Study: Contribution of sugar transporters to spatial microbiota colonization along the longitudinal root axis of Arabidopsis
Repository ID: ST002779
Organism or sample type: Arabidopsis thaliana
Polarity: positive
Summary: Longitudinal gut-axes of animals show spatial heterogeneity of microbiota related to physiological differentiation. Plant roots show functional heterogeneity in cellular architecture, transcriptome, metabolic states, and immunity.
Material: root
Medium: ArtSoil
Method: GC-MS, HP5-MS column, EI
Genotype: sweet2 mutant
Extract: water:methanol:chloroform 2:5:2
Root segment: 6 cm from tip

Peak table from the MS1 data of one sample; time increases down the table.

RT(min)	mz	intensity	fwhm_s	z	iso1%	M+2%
6.62	160.1	5.5e3	1	-	-	-
6.62	111.0	4.6e3	2	-	-	-
6.62	173.1	3.3e3	2	1	21	11
6.62	144.0	2.0e3	1	-	-	-
6.62	157.0	1.4e3	1	-	-	-
6.62	143.0	6.4e3	2	-	-	-
6.62	66.9	3.7e3	7	-	-	-
6.62	95.0	2.4e3	2	-	-	-
6.63	70.0	8.1e3	3	-	-	-
6.63	84.1	6.4e3	2	-	-	-
6.63	99.1	2.6e3	2	-	-	-
6.63	98.0	2.2e3	2	-	-	-
6.63	112.0	1.9e3	2	-	-	-
6.64	105.0	8.6e3	2	-	-	-
6.65	136.0	4.5e3	2	-	-	-
6.66	244.0	9.9e3	1	1	21	9
6.66	151.0	5.4e3	1	-	-	-
6.66	152.0	2.5e3	1	-	-	-
6.67	274.0	2.0e3	1	1	25	-
6.67	89.0	2.8e3	2	-	-	-
6.67	111.0	1.4e3	2	-	-	-
6.68	83.0	2.2e3	2	-	-	-
6.68	112.0	2.3e3	2	-	-	-
6.68	94.0	1.9e3	1	-	-	-
6.68	190.1	6.4e3	1	-	-	-
6.68	100.0	4.5e3	2	-	-	-
6.68	218.1	3.5e3	1	-	-	-
6.68	114.0	1.5e3	2	-	-	-
6.68	82.0	1.3e3	2	-	-	-
6.68	191.0	3.0e3	2	-	-	-
6.69	71.1	9.0e3	2	-	-	-
6.69	204.0	3.1e3	1	1	21	-
6.69	85.1	5.2e3	2	-	-	-
6.69	84.0	2.7e3	2	-	-	-
6.74	146.1	4.4e3	2	-	-	-
6.78	155.0	2.5e3	2	-	-	-
6.82	183.0	1.5e3	1	-	-	-
6.83	214.0	1.2e3	1	-	-	-
6.85	221.0	3.1e3	2	1	24	22
6.86	240.0	8.0e3	1	1	15	-
6.86	225.0	7.1e3	1	1	22	15
6.86	332.0	3.8e3	2	1	36	14
6.86	88.0	3.4e3	3	-	-	-
6.86	205.0	2.6e3	2	-	-	-
6.86	279.0	1.2e3	1	-	-	-
6.86	155.0	6.6e3	2	1	17	12
6.86	278.1	3.0e3	2	-	-	-
6.86	104.0	2.4e3	2	-	-	-
6.86	176.0	2.3e3	1	-	-	-
6.86	151.0	1.5e3	2	-	-	-
6.86	209.0	1.1e3	2	-	-	-
6.86	204.0	3.5e3	1	-	-	-
6.87	105.0	5.6e3	3	-	-	-
6.87	71.1	5.1e3	2	-	-	-
6.87	112.0	4.6e3	1	-	-	-
6.87	109.0	2.5e3	2	-	-	-
6.87	67.0	1.0e4	2	-	-	-
6.87	95.1	9.8e3	2	-	-	-
6.87	138.1	9.0e3	2	-	-	-
6.87	141.1	8.9e3	1	-	-	-
6.87	123.1	7.7e3	1	-	-	-
6.87	94.0	7.2e3	2	-	-	-
6.87	80.0	7.2e3	2	-	-	-
6.87	68.0	5.4e3	2	-	-	-
6.87	111.1	5.3e3	2	-	-	-
6.87	108.0	5.2e3	2	-	-	-
6.87	70.0	5.2e3	2	-	-	-
6.87	93.0	4.9e3	2	-	-	-
6.87	101.0	3.7e3	2	-	-	-
6.87	121.1	3.6e3	2	-	-	-
6.87	140.1	3.3e3	2	-	-	-
6.87	114.1	3.1e3	1	-	-	-
6.87	113.0	2.9e3	2	-	-	-
6.87	65.1	2.2e3	2	-	-	-
6.87	92.0	1.2e3	2	-	-	-
6.88	168.1	1.5e3	2	-	-	-
6.89	200.0	1.2e3	2	-	-	-
6.91	265.0	3.8e3	2	1	25	-
6.91	327.0	2.0e3	2	1	24	-
6.92	325.1	7.6e3	1	-	-	-
6.92	326.1	2.8e3	1	-	-	-
6.92	248.9	2.3e3	1	1	23	-
6.92	192.9	1.8e3	2	1	24	18
6.92	208.0	1.4e3	2	-	-	-
6.92	228.0	9.0e3	1	1	12	5
6.92	129.0	3.5e3	1	-	-	-
6.94	65.0	2.4e3	2	-	-	-
6.94	81.1	9.9e3	2	-	-	-
6.94	95.1	8.4e3	2	-	-	-
6.94	122.1	8.3e3	2	-	-	-
6.94	138.1	8.0e3	2	-	-	-
6.94	80.0	7.8e3	2	-	-	-
6.94	141.1	7.4e3	2	-	-	-
6.94	94.1	6.9e3	2	-	-	-
6.94	123.1	6.4e3	2	-	-	-
6.94	98.1	5.6e3	2	-	-	-
6.94	111.1	5.0e3	2	-	-	-
6.94	93.0	4.9e3	2	-	-	-
6.94	112.1	4.5e3	2	-	-	-
6.94	101.0	3.6e3	2	-	-	-
